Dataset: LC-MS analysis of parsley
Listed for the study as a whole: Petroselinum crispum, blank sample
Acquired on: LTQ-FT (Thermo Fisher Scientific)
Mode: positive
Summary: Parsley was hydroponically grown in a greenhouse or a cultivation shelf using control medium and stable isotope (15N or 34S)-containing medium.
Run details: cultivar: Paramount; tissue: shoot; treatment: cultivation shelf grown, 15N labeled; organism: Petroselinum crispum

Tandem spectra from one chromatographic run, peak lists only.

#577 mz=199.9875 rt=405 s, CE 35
mz_array = { 158.8606,182.0260 };
intensity_array = { 1000,10 };

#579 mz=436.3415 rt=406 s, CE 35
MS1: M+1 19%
mz_array = { 149.0387,391.0011,394.9449 };
intensity_array = { 12,1000,27 };

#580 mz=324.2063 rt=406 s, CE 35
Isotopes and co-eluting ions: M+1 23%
mz_array = { 212.0852,213.1479,268.1497,269.1992,283.1250,283.9655,297.0695,307.0394,310.2376 };
intensity_array = { 39,36,894,1000,11,13,22,23,12 };

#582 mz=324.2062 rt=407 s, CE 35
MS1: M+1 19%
mz_array = { 212.0497,268.1522 };
intensity_array = { 29,1000 };

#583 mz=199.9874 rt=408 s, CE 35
mz_array = { 158.9516 };
intensity_array = { 1000 };

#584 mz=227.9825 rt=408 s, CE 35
mz_array = { 96.9768,169.1794,171.0496,182.0744,183.9955,186.8891,200.1902,210.0798 };
intensity_array = { 11,14,12,22,12,1000,32,51 };

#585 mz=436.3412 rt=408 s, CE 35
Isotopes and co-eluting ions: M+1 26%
mz_array = { 149.0925,259.7866,279.0862,331.3140,390.9583,394.8804,412.9533,415.1858,418.1066,419.2646 };
intensity_array = { 68,13,14,12,1000,21,21,12,20,19 };

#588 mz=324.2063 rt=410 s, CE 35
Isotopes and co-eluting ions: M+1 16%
mz_array = { 212.0267,268.1639 };
intensity_array = { 29,1000 };

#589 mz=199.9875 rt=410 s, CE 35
mz_array = { 158.9176,182.1169 };
intensity_array = { 1000,15 };

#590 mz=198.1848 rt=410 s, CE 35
mz_array = { 67.0384,69.0687,70.9595,72.0010,78.9945,80.9887,82.9243,85.0853,86.0482,91.0318,93.0245,95.0540,97.0640,98.8707,100.0636,105.0682,107.0226,109.0858,111.1426,114.0725,120.0394,121.1203,122.9996,124.1025,125.0456,128.1460,135.1418,137.1455,138.1072,139.1001,141.0415,141.9978,157.0095,163.1172,180.0587,181.0820 };
intensity_array = { 112,389,120,180,170,453,967,74,203,40,394,478,815,29,256,49,543,148,314,277,27,493,24,106,158,247,106,35,65,64,31,145,1000,190,465,49 };

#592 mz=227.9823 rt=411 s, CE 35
mz_array = { 186.9556,210.0629 };
intensity_array = { 1000,29 };

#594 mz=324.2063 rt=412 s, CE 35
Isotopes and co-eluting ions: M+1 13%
mz_array = { 212.0962,268.1491 };
intensity_array = { 29,1000 };

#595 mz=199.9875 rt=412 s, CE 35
mz_array = { 110.9863,158.8916,181.9698 };
intensity_array = { 13,1000,13 };

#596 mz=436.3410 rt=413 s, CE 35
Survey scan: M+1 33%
mz_array = { 149.1066,166.0235,166.9454,279.1841,304.9512,378.0417,391.1006,394.7015,395.9641,418.1946,427.6628 };
intensity_array = { 40,11,17,14,11,19,1000,19,24,16,15 };

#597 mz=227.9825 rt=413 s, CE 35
mz_array = { 186.8846,210.1021,212.1740 };
intensity_array = { 1000,27,13 };

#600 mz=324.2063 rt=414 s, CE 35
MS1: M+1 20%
mz_array = { 212.0684,268.1783 };
intensity_array = { 28,1000 };

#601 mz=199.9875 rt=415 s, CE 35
mz_array = { 158.8626 };
intensity_array = { 1000 };

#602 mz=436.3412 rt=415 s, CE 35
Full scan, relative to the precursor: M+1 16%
mz_array = { 148.8867,260.2979,279.0002,376.4216,377.1158,390.2856,391.0970,394.8438,418.2567,419.2599,432.3525 };
intensity_array = { 33,13,15,11,11,66,1000,45,14,12,12 };

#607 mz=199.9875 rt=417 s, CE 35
mz_array = { 158.9591,182.0548 };
intensity_array = { 1000,18 };

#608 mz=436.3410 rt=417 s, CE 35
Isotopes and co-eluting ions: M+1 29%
mz_array = { 148.9755,278.9659,391.0630,395.1691,418.3590,419.2560,423.8912 };
intensity_array = { 35,20,1000,12,37,11,10 };

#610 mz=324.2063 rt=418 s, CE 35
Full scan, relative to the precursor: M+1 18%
mz_array = { 212.1488,213.1028,268.1400,269.2331,283.9295,297.0406,306.9727,310.2940 };
intensity_array = { 30,24,647,1000,11,13,34,12 };

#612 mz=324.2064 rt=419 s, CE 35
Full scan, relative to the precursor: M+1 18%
mz_array = { 212.1760,268.1563 };
intensity_array = { 37,1000 };

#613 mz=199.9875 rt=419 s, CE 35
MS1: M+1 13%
mz_array = { 158.8490,182.0525 };
intensity_array = { 1000,18 };

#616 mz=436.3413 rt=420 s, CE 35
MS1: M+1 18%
mz_array = { 149.0705,259.7146,347.0692,358.2963,387.8354,391.2029,394.8570,399.7698,408.3882,417.8904,418.8783,424.4555,426.9041 };
intensity_array = { 40,15,12,11,15,1000,13,11,12,27,18,29,21 };

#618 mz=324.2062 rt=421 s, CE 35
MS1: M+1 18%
mz_array = { 212.0832,268.1634 };
intensity_array = { 33,1000 };

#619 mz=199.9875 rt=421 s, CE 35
mz_array = { 158.8556,182.2041 };
intensity_array = { 1000,10 };

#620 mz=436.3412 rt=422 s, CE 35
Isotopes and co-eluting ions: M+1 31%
mz_array = { 149.1365,260.0649,279.2514,376.7937,380.9784,390.3961,391.0730,393.1001,395.0545,418.7152,421.9716 };
intensity_array = { 31,21,13,16,15,143,1000,10,18,11,14 };

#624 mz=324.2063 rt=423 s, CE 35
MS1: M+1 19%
mz_array = { 212.0529,268.1639 };
intensity_array = { 32,1000 };

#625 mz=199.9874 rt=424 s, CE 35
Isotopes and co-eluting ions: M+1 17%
mz_array = { 158.8894,181.9847 };
intensity_array = { 1000,15 };

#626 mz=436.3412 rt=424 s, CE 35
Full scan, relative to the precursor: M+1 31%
mz_array = { 148.9670,166.9352,260.1641,279.1975,373.1041,391.0042,394.9662,415.4032,417.8372 };
intensity_array = { 57,13,54,26,15,1000,52,26,42 };

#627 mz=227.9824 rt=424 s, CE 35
mz_array = { 168.0974,182.1801,185.2168,186.9603,200.0537,210.1807,211.2641,216.0394 };
intensity_array = { 13,16,10,1000,26,22,15,11 };

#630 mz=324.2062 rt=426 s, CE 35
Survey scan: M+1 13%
mz_array = { 212.1607,268.1350 };
intensity_array = { 30,1000 };

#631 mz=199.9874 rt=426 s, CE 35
mz_array = { 111.0922,158.8862,182.0831 };
intensity_array = { 13,1000,15 };

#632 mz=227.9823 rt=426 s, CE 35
mz_array = { 186.9719,192.2261,200.1852,209.2650,210.1093 };
intensity_array = { 1000,14,11,16,26 };

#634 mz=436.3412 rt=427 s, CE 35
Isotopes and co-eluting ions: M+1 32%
mz_array = { 149.0862,279.0320,305.1778,374.7227,390.9858,394.7440,418.3073,427.8799 };
intensity_array = { 27,14,14,16,1000,16,51,10 };

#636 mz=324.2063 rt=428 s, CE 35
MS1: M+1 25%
mz_array = { 212.0457,268.1636 };
intensity_array = { 28,1000 };

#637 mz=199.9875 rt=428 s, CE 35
mz_array = { 111.0033,158.8678 };
intensity_array = { 12,1000 };

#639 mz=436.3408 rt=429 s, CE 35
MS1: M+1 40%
mz_array = { 149.0333,259.8379,278.7622,389.2074,391.0011,394.0455,394.7913,412.7579,418.1369,419.1726 };
intensity_array = { 44,14,34,16,1000,18,35,19,36,22 };

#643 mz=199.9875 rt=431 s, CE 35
mz_array = { 158.9587,182.0785 };
intensity_array = { 1000,14 };

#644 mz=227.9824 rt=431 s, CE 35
mz_array = { 184.2117,186.8608,210.1788 };
intensity_array = { 13,1000,14 };
